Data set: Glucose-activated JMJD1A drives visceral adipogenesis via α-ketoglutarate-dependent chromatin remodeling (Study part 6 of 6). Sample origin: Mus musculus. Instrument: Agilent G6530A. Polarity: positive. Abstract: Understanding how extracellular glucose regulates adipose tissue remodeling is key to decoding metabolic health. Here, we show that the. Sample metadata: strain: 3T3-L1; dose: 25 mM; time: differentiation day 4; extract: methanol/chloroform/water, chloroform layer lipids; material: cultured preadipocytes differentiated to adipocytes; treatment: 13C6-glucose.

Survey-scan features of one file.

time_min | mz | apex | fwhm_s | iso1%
9.85 | 167.034 | 1.8e3 | 38 | -
9.86 | 764.549 | 3.1e3 | 3 | 41
9.86 | 1540.125 | 1.4e3 | 7 | 91
9.89 | 528.461 | 1.2e3 | 6 | 33
9.90 | 782.574 | 2.2e5 | 7 | 34
9.90 | 171.149 | 1.6e3 | 19 | -
9.94 | 832.582 | 5.8e3 | 8 | 38
9.94 | 693.557 | 1.5e3 | 7 | 19
9.94 | 766.555 | 1.3e3 | 3 | -
9.94 | 1474.078 | 9.9e2 | 7 | 90
9.95 | 719.536 | 9.9e2 | 6 | -
9.97 | 1504.121 | 1.9e3 | 8 | 77
9.97 | 518.491 | 1.4e3 | 7 | 31
9.97 | 536.502 | 1.1e3 | 7 | 50
9.97 | 853.051 | 9.8e2 | 7 | -
9.98 | 1432.033 | 1.5e3 | 7 | 89
10.00 | 716.530 | 1.9e5 | 7 | 28
10.00 | 1462.084 | 3.3e3 | 7 | 91
10.01 | 746.576 | 9.2e5 | 9 | 42
10.01 | 770.567 | 1.5e3 | 9 | 44
10.01 | 790.570 | 1.5e3 | 8 | -
10.02 | 764.527 | 1.8e4 | 7 | 32
10.02 | 1492.126 | 5.0e3 | 6 | 83
10.04 | 808.587 | 5.4e4 | 8 | 33
10.11 | 554.476 | 3.0e3 | 7 | 33
10.12 | 740.525 | 5.7e4 | 7 | 29
10.12 | 784.588 | 5.2e4 | 15 | 33
10.12 | 722.513 | 1.6e4 | 7 | 33
10.12 | 792.583 | 1.2e3 | 7 | 43
10.16 | 718.577 | 7.3e4 | 8 | 26
10.16 | 834.598 | 2.3e3 | 11 | 57
10.17 | 731.608 | 7.1e4 | 8 | 37
10.17 | 733.587 | 4.0e3 | 7 | -
10.17 | 252.187 | 8.7e2 | 57 | -
10.18 | 772.588 | 1.0e5 | 8 | 31
10.18 | 791.546 | 2.9e3 | 8 | -
10.22 | 790.547 | 6.7e3 | 9 | -
10.22 | 1506.137 | 1.0e3 | 7 | 94
10.24 | 734.576 | 9.5e5 | 9 | 41
10.24 | 1468.130 | 7.1e3 | 5 | 88
10.26 | 704.527 | 1.7e4 | 9 | 31
10.27 | 742.563 | 9.1e3 | 11 | 36
10.27 | 171.147 | 1.5e3 | 29 | -
10.28 | 748.530 | 6.8e3 | 10 | 38
10.31 | 766.549 | 2.7e4 | 9 | 31
10.34 | 744.586 | 9.1e3 | 8 | 33
10.35 | 674.512 | 4.6e4 | 7 | 26
10.35 | 1494.139 | 2.0e3 | 7 | 64
10.35 | 796.603 | 1.5e3 | 8 | -
10.36 | 794.623 | 1.1e4 | 7 | 37
10.38 | 1434.081 | 2.1e3 | 6 | 80
10.43 | 171.151 | 1.3e3 | 6 | -
10.46 | 730.543 | 3.1e3 | 11 | 38
10.47 | 760.590 | 3.4e6 | 13 | 47
10.47 | 1520.169 | 1.8e5 | 9 | 94
10.48 | 760.962 | 1.3e3 | 8 | -
10.50 | 757.621 | 2.1e3 | 11 | -
10.50 | 769.588 | 1.1e3 | 13 | -
10.52 | 778.535 | 8.6e2 | 11 | 49
10.53 | 1508.113 | 2.1e3 | 9 | 96
10.54 | 1460.096 | 1.2e3 | 8 | 72
10.56 | 700.530 | 1.2e4 | 9 | 33
10.56 | 766.541 | 4.4e3 | 9 | 41
10.57 | 748.546 | 3.3e4 | 7 | 32
10.58 | 792.587 | 6.0e3 | 8 | 40
10.59 | 820.641 | 3.1e3 | 11 | 46
10.60 | 1546.175 | 6.1e3 | 7 | 99
10.62 | 754.538 | 2.1e3 | 9 | 45
10.62 | 733.580 | 1.2e3 | 15 | -
10.62 | 1484.093 | 8.7e2 | 9 | 89
10.67 | 794.604 | 6.2e3 | 10 | 38
10.67 | 171.150 | 1.3e3 | 5 | -
10.68 | 1510.114 | 1.6e3 | 10 | 91
10.69 | 786.608 | 1.0e6 | 13 | 48
10.69 | 724.530 | 7.4e4 | 8 | 30
10.69 | 1572.188 | 4.1e3 | 7 | 97
10.71 | 521.510 | 1.8e3 | 8 | 20
10.71 | 818.604 | 8.6e2 | 24 | -
10.73 | 538.519 | 3.8e3 | 8 | 33
10.73 | 1442.051 | 1.0e3 | 7 | 84
10.75 | 520.507 | 5.3e3 | 8 | -
10.75 | 1504.125 | 2.0e3 | 9 | 78
10.77 | 742.539 | 2.0e3 | 11 | 44
10.77 | 1436.063 | 1.5e3 | 9 | 80
10.78 | 748.585 | 1.0e4 | 10 | 34
10.79 | 718.551 | 1.9e5 | 11 | 29
10.79 | 834.598 | 7.1e3 | 9 | 46
10.80 | 774.576 | 1.5e4 | 6 | -
10.81 | 171.147 | 1.5e3 | 13 | -
10.83 | 758.585 | 1.0e3 | 15 | 47
10.84 | 1468.070 | 1.2e3 | 9 | 90
10.85 | 688.526 | 1.6e3 | 10 | 45
10.85 | 820.624 | 1.3e3 | 12 | -
10.86 | 466.534 | 3.3e3 | 9 | 30
10.88 | 750.548 | 8.1e4 | 9 | 32
10.89 | 770.598 | 9.0e2 | 25 | -
10.90 | 556.495 | 9.8e3 | 8 | 29
10.90 | 285.243 | 1.1e3 | 10 | 25
10.91 | 810.602 | 5.9e4 | 9 | 36
10.92 | 720.589 | 2.6e4 | 9 | 26
10.95 | 753.555 | 1.0e3 | 14 | -
11.02 | 744.580 | 8.2e4 | 9 | 29
11.05 | 774.603 | 1.5e5 | 10 | 33
11.05 | 252.187 | 9.1e2 | 147 | 25
11.06 | 777.578 | 1.8e3 | 12 | -
11.06 | 798.603 | 8.7e2 | 12 | -
11.07 | 521.455 | 2.6e3 | 9 | 39
11.09 | 792.555 | 1.1e4 | 9 | 38
11.09 | 836.616 | 5.6e3 | 10 | 49
11.10 | 596.489 | 1.2e3 | 6 | 44
11.17 | 746.608 | 1.4e5 | 11 | 29
11.18 | 311.258 | 3.2e3 | 9 | 22
11.18 | 174.161 | 1.1e3 | 206 | -
11.19 | 582.513 | 4.8e4 | 7 | 24
11.19 | 565.480 | 1.1e3 | 7 | 37
11.21 | 768.557 | 6.9e4 | 9 | 31
11.22 | 800.618 | 3.7e3 | 11 | -
11.27 | 801.619 | 1.5e3 | 13 | 29
11.30 | 738.541 | 1.0e3 | 24 | -
11.31 | 770.601 | 9.5e3 | 14 | -
11.31 | 195.123 | 1.1e3 | 69 | -
11.32 | 759.642 | 2.1e4 | 10 | -
11.32 | 812.617 | 1.1e4 | 11 | 37
11.32 | 760.626 | 8.6e3 | 10 | 18
11.35 | 732.554 | 7.0e3 | 12 | 36
11.35 | 761.614 | 1.5e3 | 10 | -
11.36 | 771.606 | 3.4e3 | 16 | -
11.36 | 776.559 | 9.7e2 | 6 | -
11.37 | 537.535 | 4.8e4 | 7 | 25
11.37 | 171.147 | 1.9e3 | 25 | -
11.38 | 762.601 | 5.6e4 | 10 | 32
11.39 | 547.470 | 3.5e3 | 9 | 38
11.40 | 794.577 | 6.6e3 | 11 | 40
11.40 | 796.613 | 1.9e3 | 15 | -
11.44 | 772.623 | 1.4e4 | 11 | 35
11.44 | 797.623 | 9.4e2 | 14 | -
11.47 | 726.541 | 7.7e3 | 10 | 36
11.47 | 786.650 | 1.1e3 | 5 | -
11.48 | 171.149 | 1.5e3 | 4 | -
11.49 | 702.547 | 5.2e4 | 10 | 28
11.50 | 786.629 | 1.1e3 | 7 | -
11.52 | 705.557 | 8.6e2 | 14 | 33
11.54 | 570.509 | 5.5e3 | 8 | 30
11.57 | 822.649 | 1.6e3 | 12 | 54
11.65 | 770.576 | 2.0e3 | 14 | 44
11.69 | 813.622 | 1.7e3 | 7 | -
11.70 | 788.622 | 1.0e6 | 15 | 45
11.70 | 1576.220 | 5.3e3 | 7 | 86
11.73 | 452.480 | 1.4e3 | 10 | 33
11.74 | 813.635 | 1.8e3 | 3 | -
11.77 | 728.560 | 1.6e4 | 13 | 33
11.77 | 786.651 | 2.5e3 | 13 | 25
11.77 | 535.470 | 1.0e3 | 9 | 38
11.80 | 785.653 | 6.2e3 | 12 | -
11.84 | 811.671 | 2.5e4 | 11 | 40
11.84 | 776.564 | 3.6e3 | 11 | 42
11.88 | 596.523 | 1.8e3 | 11 | 38
11.90 | 596.519 | 1.6e3 | 6 | 42
11.90 | 838.627 | 1.2e3 | 14 | 59
11.91 | 814.633 | 1.3e4 | 17 | 39
11.96 | 523.471 | 1.5e3 | 9 | 44
11.96 | 285.242 | 1.2e3 | 11 | 26
11.96 | 816.636 | 1.1e3 | 15 | -
11.98 | 558.509 | 4.4e3 | 9 | 34
11.98 | 610.502 | 1.6e3 | 10 | 33
11.98 | 313.272 | 1.2e3 | 11 | 23
12.02 | 752.559 | 1.3e4 | 11 | 38
12.09 | 746.571 | 7.3e4 | 11 | 30
12.09 | 773.646 | 9.0e2 | 13 | -
12.10 | 770.571 | 4.2e3 | 13 | 42
12.11 | 800.669 | 1.1e3 | 14 | 28
12.14 | 799.665 | 2.1e3 | 15 | -
12.15 | 174.160 | 1.1e3 | 33 | -
12.22 | 523.470 | 2.2e3 | 9 | 39
12.23 | 796.588 | 2.7e3 | 11 | -
12.24 | 778.574 | 3.6e3 | 13 | 46
12.26 | 797.594 | 1.0e3 | 15 | -
12.33 | 466.497 | 8.9e2 | 11 | -
12.34 | 151.098 | 1.2e3 | 117 | 10
12.35 | 584.523 | 5.2e4 | 9 | 28
12.35 | 494.564 | 4.0e3 | 13 | 34
12.35 | 313.272 | 3.1e3 | 10 | 21
12.35 | 311.257 | 2.3e3 | 10 | 24
12.35 | 567.496 | 1.7e3 | 10 | 39
12.35 | 748.618 | 1.3e3 | 11 | 42
12.35 | 612.549 | 9.0e2 | 12 | -
12.37 | 598.505 | 4.6e3 | 17 | 36
12.42 | 167.034 | 2.6e3 | 118 | -
12.46 | 802.631 | 1.0e3 | 36 | -
12.47 | 279.159 | 2.0e3 | 109 | -
12.55 | 772.612 | 1.7e3 | 18 | -
12.58 | 754.572 | 3.5e3 | 15 | 47
12.64 | 549.487 | 6.9e3 | 9 | 28
12.71 | 610.541 | 9.1e3 | 11 | 38
12.71 | 774.633 | 1.6e3 | 23 | -
12.80 | 624.519 | 1.3e4 | 19 | 33
12.84 | 572.524 | 1.4e3 | 10 | -
12.93 | 787.671 | 2.2e4 | 7 | 36
12.95 | 790.642 | 8.8e2 | 14 | -
12.99 | 813.686 | 1.3e5 | 8 | 39
13.00 | 565.569 | 6.1e4 | 7 | 26
13.00 | 575.501 | 1.0e3 | 10 | 38
13.03 | 663.459 | 2.1e5 | 7 | 32
13.03 | 730.572 | 7.7e3 | 10 | 37
13.03 | 754.572 | 2.7e3 | 9 | 43
13.03 | 707.489 | 9.7e2 | 7 | -
13.04 | 708.509 | 3.0e3 | 7 | 44
13.05 | 537.486 | 9.7e2 | 7 | 43
13.10 | 816.649 | 5.2e3 | 13 | 42
13.10 | 598.540 | 4.7e3 | 6 | 32
13.11 | 732.577 | 1.7e3 | 13 | 41
13.13 | 480.515 | 3.9e4 | 9 | 23
13.13 | 780.589 | 2.1e3 | 7 | 47
13.13 | 756.587 | 1.5e3 | 13 | -
13.13 | 660.554 | 9.6e2 | 7 | 55
13.14 | 612.522 | 1.5e4 | 6 | 29
13.14 | 171.148 | 2.1e3 | 114 | -
13.16 | 798.600 | 1.8e3 | 6 | 56
13.19 | 563.499 | 9.1e2 | 11 | 44
13.21 | 813.685 | 5.6e4 | 5 | 39
13.21 | 195.122 | 1.2e3 | 194 | -
13.21 | 403.232 | 9.8e2 | 120 | 26
13.21 | 563.502 | 9.0e2 | 7 | 44
13.24 | 842.660 | 3.7e3 | 7 | 49
13.24 | 436.340 | 1.0e3 | 26 | -
13.25 | 624.549 | 1.2e3 | 6 | 39
13.25 | 650.533 | 9.0e2 | 7 | 36
13.26 | 784.663 | 2.6e3 | 5 | 44
13.26 | 766.652 | 1.4e3 | 5 | 45
13.26 | 826.664 | 8.2e2 | 9 | -
13.27 | 638.536 | 7.5e4 | 4 | 28
13.27 | 586.543 | 3.9e4 | 5 | 27
13.27 | 313.272 | 1.2e4 | 5 | 17
13.28 | 810.681 | 2.8e3 | 6 | 51
13.28 | 792.669 | 1.4e3 | 5 | 56
13.28 | 569.512 | 1.3e3 | 5 | 45
13.29 | 600.522 | 1.6e4 | 5 | 29
13.30 | 801.684 | 7.5e3 | 5 | 40
13.30 | 827.685 | 8.7e2 | 7 | -
13.31 | 594.580 | 1.1e3 | 5 | -
13.31 | 366.372 | 8.9e2 | 48 | -
13.32 | 576.572 | 1.4e3 | 4 | -
13.34 | 391.284 | 2.0e4 | 23 | -
13.34 | 551.503 | 1.5e4 | 7 | 25
13.35 | 535.505 | 1.1e3 | 4 | 35
13.36 | 612.556 | 7.1e4 | 4 | 27
13.36 | 339.288 | 2.5e3 | 6 | 21
13.36 | 595.531 | 2.1e3 | 4 | 33
13.37 | 640.558 | 1.3e3 | 4 | 33
13.37 | 800.625 | 8.4e2 | 5 | -
13.38 | 626.541 | 4.1e5 | 4 | 30
13.38 | 494.531 | 2.2e4 | 5 | 26
13.38 | 522.595 | 1.0e4 | 4 | 32
13.38 | 782.606 | 2.3e3 | 8 | 50
13.38 | 595.527 | 1.6e3 | 6 | 44
13.39 | 808.620 | 9.4e2 | 6 | 62
13.41 | 577.520 | 5.7e3 | 7 | 32
13.42 | 638.571 | 9.7e3 | 3 | 39
13.42 | 427.377 | 2.9e3 | 30 | -
13.42 | 602.584 | 2.6e3 | 4 | 34
13.42 | 620.596 | 2.0e3 | 4 | 48
13.42 | 171.148 | 1.9e3 | 49 | -
13.43 | 802.667 | 1.3e3 | 8 | 49
13.45 | 628.602 | 5.9e3 | 4 | -
13.46 | 652.555 | 6.9e5 | 4 | 34
13.46 | 646.612 | 5.8e3 | 4 | 38
13.46 | 680.577 | 3.8e3 | 4 | 29
13.46 | 679.562 | 3.0e3 | 4 | -
13.46 | 666.564 | 9.4e2 | 6 | -
13.48 | 815.704 | 1.5e5 | 5 | 37
13.48 | 614.538 | 1.6e4 | 4 | 25
13.48 | 758.603 | 2.5e3 | 5 | 47
13.48 | 818.701 | 1.1e3 | 7 | -
13.48 | 828.683 | 8.7e2 | 8 | 44
13.49 | 593.598 | 4.0e4 | 3 | 28
13.49 | 662.570 | 3.3e3 | 4 | 40
13.50 | 726.566 | 8.7e2 | 4 | 45
13.51 | 784.619 | 1.4e3 | 5 | 46
13.51 | 281.212 | 8.8e2 | 18 | -
13.52 | 425.362 | 4.8e3 | 26 | 28
13.52 | 1345.911 | 1.2e3 | 7 | 71
13.55 | 640.554 | 2.2e5 | 4 | 29
13.55 | 547.472 | 2.6e4 | 7 | -
13.56 | 508.549 | 6.1e5 | 4 | 28
13.56 | 1016.085 | 1.4e4 | 3 | 69
13.56 | 552.580 | 2.7e3 | 4 | 48
13.57 | 812.695 | 8.6e3 | 4 | 47
13.57 | 794.685 | 4.9e3 | 4 | 40
13.57 | 870.695 | 1.9e3 | 6 | 55
13.58 | 548.497 | 2.1e4 | 4 | 27
13.58 | 844.681 | 6.8e3 | 5 | 46
13.58 | 678.564 | 2.2e3 | 7 | -
13.58 | 419.349 | 1.2e3 | 5 | -
13.59 | 475.414 | 1.8e3 | 5 | 36
13.60 | 666.569 | 1.3e5 | 3 | 29
13.60 | 537.520 | 2.0e3 | 4 | 34
13.60 | 555.533 | 1.1e3 | 4 | 42
13.60 | 822.678 | 8.7e2 | 7 | 43
13.60 | 693.577 | 8.6e2 | 4 | -
13.61 | 573.486 | 2.6e3 | 17 | 33
13.61 | 614.569 | 2.1e3 | 4 | 45
13.61 | 313.272 | 1.2e3 | 7 | 26
13.63 | 628.555 | 1.2e5 | 4 | 27
13.63 | 604.601 | 3.9e3 | 4 | 36
13.63 | 622.614 | 2.8e3 | 4 | 41
13.65 | 579.533 | 1.1e3 | 5 | 39
13.65 | 151.094 | 8.7e2 | 5 | -
13.66 | 630.614 | 1.0e4 | 4 | 39
13.66 | 648.630 | 8.7e3 | 9 | -
13.66 | 521.455 | 1.6e3 | 17 | 39
13.66 | 561.486 | 1.1e3 | 7 | 40
13.66 | 581.548 | 1.1e3 | 4 | -
13.66 | 664.584 | 9.0e2 | 4 | 50
13.67 | 548.475 | 5.6e3 | 8 | 47
13.68 | 1374.945 | 1.1e3 | 7 | 34
13.68 | 534.557 | 8.4e2 | 6 | 25
13.70 | 654.573 | 8.1e5 | 4 | 40
13.71 | 522.561 | 3.8e4 | 4 | 24
13.71 | 1373.939 | 1.3e3 | 7 | -
13.71 | 808.699 | 9.5e2 | 10 | 44
13.73 | 649.630 | 3.5e3 | 9 | 19
13.74 | 632.628 | 1.2e3 | 10 | 28
13.76 | 680.586 | 2.9e5 | 4 | 35
13.76 | 707.597 | 1.6e3 | 8 | -
13.76 | 708.605 | 1.5e3 | 5 | 40
13.78 | 704.579 | 8.3e2 | 5 | 40
13.79 | 642.566 | 4.9e4 | 3 | 27
13.79 | 636.626 | 1.0e3 | 3 | 38
13.80 | 618.616 | 1.0e3 | 5 | 44
13.80 | 561.484 | 8.1e2 | 7 | -
13.82 | 463.447 | 4.3e3 | 4 | 29
13.83 | 668.588 | 1.5e5 | 4 | 30
13.83 | 706.595 | 1.7e3 | 7 | -
13.84 | 872.710 | 2.3e3 | 7 | 47
13.87 | 536.581 | 6.6e5 | 5 | 32
13.87 | 1072.145 | 1.5e4 | 3 | 62
13.87 | 580.610 | 2.4e3 | 5 | 50
13.90 | 694.601 | 2.2e4 | 4 | 34
13.90 | 575.503 | 1.8e4 | 19 | 31
13.90 | 603.532 | 1.1e3 | 21 | -
13.91 | 369.351 | 2.7e3 | 5 | 29
13.91 | 810.715 | 8.2e2 | 11 | 53
13.94 | 656.588 | 1.5e5 | 3 | 27
13.94 | 632.632 | 7.8e3 | 5 | 42
13.94 | 650.646 | 5.5e3 | 5 | 39
13.95 | 601.517 | 1.7e3 | 20 | 40
13.98 | 577.514 | 1.8e3 | 30 | -
14.00 | 682.603 | 2.7e5 | 4 | 33
14.01 | 252.187 | 8.8e2 | 60 | 26
14.03 | 494.529 | 2.4e3 | 5 | 35
14.03 | 550.593 | 2.4e3 | 5 | 36
14.04 | 708.617 | 4.1e4 | 5 | 37
14.09 | 838.745 | 8.1e2 | 13 | 57
14.10 | 670.598 | 1.5e4 | 5 | 32
14.11 | 734.630 | 4.2e3 | 6 | 53
14.12 | 129.101 | 9.3e2 | 92 | -
14.13 | 369.338 | 8.1e2 | 8 | 35
14.14 | 130.159 | 1.2e3 | 269 | -
14.15 | 696.613 | 2.0e4 | 5 | 38
14.16 | 814.668 | 8.2e2 | 5 | 66
14.18 | 723.625 | 1.7e3 | 5 | 44
14.20 | 722.627 | 4.0e3 | 6 | 50
14.21 | 564.606 | 2.9e3 | 5 | 38
14.22 | 171.148 | 2.0e3 | 75 | -
14.25 | 684.616 | 1.4e4 | 5 | 34
14.26 | 476.482 | 1.2e3 | 5 | 39
14.30 | 710.632 | 3.2e4 | 5 | 35
14.32 | 387.273 | 8.4e2 | 80 | -
14.35 | 736.648 | 1.4e4 | 7 | 41
14.37 | 508.579 | 8.8e2 | 8 | 35
14.41 | 762.661 | 9.4e3 | 6 | 39
14.41 | 522.561 | 7.7e3 | 5 | 33
14.41 | 698.627 | 1.8e3 | 6 | 40
14.42 | 482.955 | 1.1e3 | 7 | 73
14.45 | 724.641 | 3.5e3 | 7 | 45
14.51 | 750.660 | 3.4e3 | 6 | 46
14.57 | 712.646 | 4.1e3 | 6 | 40
14.57 | 776.675 | 3.1e3 | 5 | 49
14.57 | 523.555 | 1.0e3 | 6 | 44
14.62 | 738.659 | 1.7e4 | 5 | 39
14.68 | 764.677 | 6.5e4 | 5 | 36
14.70 | 505.514 | 9.8e2 | 7 | 21
14.71 | 504.510 | 2.7e3 | 4 | 37
14.75 | 790.694 | 1.1e5 | 5 | 38
14.75 | 818.712 | 1.2e3 | 7 | 41
14.75 | 817.701 | 9.2e2 | 7 | -
14.75 | 812.654 | 9.1e2 | 6 | 58
14.75 | 726.659 | 8.8e2 | 7 | 55
14.76 | 795.631 | 2.1e3 | 5 | 51
14.80 | 606.653 | 8.6e2 | 5 | 38
14.81 | 752.672 | 5.0e3 | 5 | 43
14.84 | 550.593 | 7.7e3 | 5 | 32
14.84 | 400.286 | 2.1e3 | 104 | -
14.88 | 778.690 | 2.3e4 | 5 | 38
14.92 | 816.707 | 1.4e3 | 7 | -
14.95 | 804.709 | 1.7e4 | 5 | 45
14.95 | 740.675 | 4.7e3 | 6 | 43
14.97 | 533.525 | 9.8e2 | 5 | -
15.02 | 766.697 | 8.5e4 | 5 | 37
15.04 | 551.583 | 1.1e3 | 5 | 43
